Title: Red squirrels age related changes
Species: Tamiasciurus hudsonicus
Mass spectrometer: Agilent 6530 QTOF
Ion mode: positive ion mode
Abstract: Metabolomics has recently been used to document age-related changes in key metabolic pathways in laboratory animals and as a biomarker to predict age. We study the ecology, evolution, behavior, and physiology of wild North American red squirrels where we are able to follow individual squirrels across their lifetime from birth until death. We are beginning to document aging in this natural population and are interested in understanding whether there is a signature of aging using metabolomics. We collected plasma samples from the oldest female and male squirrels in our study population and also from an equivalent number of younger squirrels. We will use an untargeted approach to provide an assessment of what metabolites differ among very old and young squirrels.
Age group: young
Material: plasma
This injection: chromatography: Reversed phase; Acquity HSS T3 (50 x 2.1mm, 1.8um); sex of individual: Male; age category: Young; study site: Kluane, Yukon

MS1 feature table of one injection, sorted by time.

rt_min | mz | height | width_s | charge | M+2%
24.66 | 127.957 | 3.6e3 | 4 | - | -
24.66 | 798.057 | 3.5e3 | 4 | 1 | 42
24.66 | 381.354 | 3.0e3 | 4 | - | -
24.66 | 778.554 | 2.8e3 | 12 | - | -
24.66 | 423.770 | 4.6e3 | 4 | 2 | -
24.66 | 478.330 | 3.4e3 | 8 | - | -
24.66 | 405.769 | 3.3e3 | 3 | 2 | -
24.66 | 825.555 | 3.0e3 | 6 | 1 | -
24.67 | 858.598 | 1.0e4 | 8 | - | -
24.68 | 754.587 | 1.1e4 | 5 | 1 | -
24.68 | 925.513 | 3.4e3 | 7 | - | -
24.69 | 718.574 | 4.3e3 | 6 | 1 | -
24.70 | 788.576 | 1.2e4 | 5 | - | -
24.70 | 591.264 | 5.8e3 | 7 | 1 | -
24.71 | 819.051 | 2.9e3 | 10 | - | -
24.73 | 724.527 | 9.4e3 | 4 | 1 | -
24.74 | 816.580 | 7.2e3 | 7 | 1 | -
24.74 | 726.541 | 6.8e3 | 4 | 1 | 15
24.74 | 436.777 | 3.2e3 | 6 | 2 | -
24.75 | 742.569 | 1.3e4 | 5 | 1 | -
24.75 | 822.591 | 7.3e3 | 11 | 1 | -
24.75 | 417.770 | 4.9e3 | 4 | 2 | -
24.75 | 754.556 | 4.2e3 | 4 | - | -
24.76 | 814.581 | 4.3e3 | 4 | - | -
24.76 | 424.777 | 1.1e4 | 4 | 2 | -
24.76 | 750.544 | 6.0e3 | 5 | - | -
24.76 | 791.564 | 5.4e3 | 4 | 2 | -
24.76 | 386.762 | 4.1e3 | 4 | 2 | -
24.76 | 605.280 | 2.9e3 | 8 | - | -
24.76 | 530.360 | 2.8e3 | 4 | 1 | -
24.77 | 337.167 | 3.9e3 | 4 | - | -
24.77 | 776.578 | 3.2e3 | 7 | - | -
24.78 | 405.769 | 1.4e4 | 4 | 2 | -
24.78 | 492.344 | 4.5e3 | 5 | 1 | -
24.79 | 730.541 | 4.0e3 | 5 | - | -
24.79 | 820.059 | 3.1e3 | 8 | - | -
24.80 | 798.060 | 4.8e3 | 4 | - | -
24.82 | 803.555 | 1.0e4 | 5 | 2 | -
24.82 | 619.294 | 3.6e3 | 5 | 1 | 19
24.83 | 420.757 | 7.8e3 | 5 | 2 | -
24.83 | 506.362 | 4.2e3 | 5 | 1 | -
24.83 | 805.058 | 3.7e3 | 6 | - | -
24.83 | 796.059 | 3.4e3 | 3 | - | -
24.83 | 825.557 | 3.1e3 | 11 | - | -
24.83 | 433.267 | 2.8e3 | 9 | 1 | 25
24.84 | 742.543 | 1.5e4 | 4 | 1 | -
24.84 | 813.044 | 4.5e3 | 6 | 1 | -
24.84 | 817.062 | 4.0e3 | 9 | 1 | 30
24.84 | 403.776 | 3.1e3 | 4 | - | -
24.85 | 790.573 | 1.6e4 | 4 | 1 | -
24.85 | 759.603 | 5.8e3 | 2 | - | -
24.85 | 784.068 | 2.8e3 | 6 | - | -
24.86 | 758.610 | 1.6e4 | 2 | - | -
24.86 | 792.054 | 6.1e3 | 4 | 1 | -
24.86 | 801.051 | 3.3e3 | 8 | 2 | -
24.86 | 795.063 | 3.0e3 | 4 | - | -
24.86 | 818.605 | 1.4e4 | 4 | 1 | -
24.86 | 750.544 | 9.9e3 | 4 | 1 | -
24.86 | 792.060 | 5.8e3 | 4 | 1 | -
24.86 | 840.587 | 2.7e3 | 3 | - | -
24.87 | 766.573 | 7.6e3 | 8 | 1 | -
24.92 | 779.558 | 1.7e4 | 5 | 2 | -
24.92 | 788.547 | 7.9e3 | 4 | 2 | -
24.92 | 718.539 | 7.3e3 | 4 | 1 | 13
24.92 | 781.055 | 4.2e3 | 7 | 1 | -
24.92 | 776.561 | 4.0e3 | 7 | - | -
24.93 | 478.330 | 1.5e4 | 7 | 1 | 6
24.93 | 339.183 | 7.3e3 | 6 | 1 | 45
24.93 | 771.571 | 4.8e3 | 5 | 2 | -
24.93 | 591.262 | 4.7e3 | 7 | 1 | 17
24.93 | 702.545 | 4.6e3 | 4 | 1 | 17
24.93 | 407.757 | 4.2e3 | 6 | 2 | -
24.93 | 790.560 | 3.5e3 | 6 | - | -
24.94 | 726.544 | 5.8e3 | 9 | 1 | -
24.94 | 756.583 | 5.6e3 | 8 | - | -
24.94 | 421.267 | 4.3e3 | 8 | - | -
24.94 | 824.603 | 3.2e3 | 9 | - | -
24.95 | 758.576 | 8.5e3 | 8 | 1 | -
24.95 | 802.571 | 4.6e3 | 3 | 1 | -
24.95 | 844.556 | 3.4e3 | 7 | - | -
24.96 | 733.617 | 5.0e3 | 4 | - | -
24.96 | 127.957 | 3.9e3 | 8 | - | -
24.96 | 797.061 | 3.9e3 | 4 | 1 | 36
24.96 | 173.962 | 3.9e3 | 7 | - | -
24.96 | 84.960 | 1.4e4 | 7 | - | -
24.96 | 99.969 | 7.7e3 | 7 | - | -
24.96 | 817.063 | 5.9e3 | 4 | - | -
24.96 | 738.544 | 4.1e3 | 4 | 1 | -
24.96 | 826.057 | 2.9e3 | 8 | - | -
24.96 | 159.982 | 2.7e3 | 8 | - | -
24.97 | 425.768 | 5.7e3 | 5 | 2 | -
24.97 | 820.068 | 3.2e3 | 5 | 1 | 61
24.97 | 101.965 | 3.1e3 | 7 | - | -
24.97 | 426.767 | 2.9e3 | 5 | 2 | -
24.98 | 748.584 | 1.2e4 | 5 | 1 | 19
24.98 | 416.780 | 9.8e3 | 4 | 2 | -
24.98 | 506.361 | 7.7e3 | 7 | 1 | 9
24.98 | 186.981 | 6.2e3 | 8 | - | -
24.99 | 834.071 | 4.8e3 | 4 | - | -
24.99 | 853.570 | 4.8e3 | 3 | 2 | -
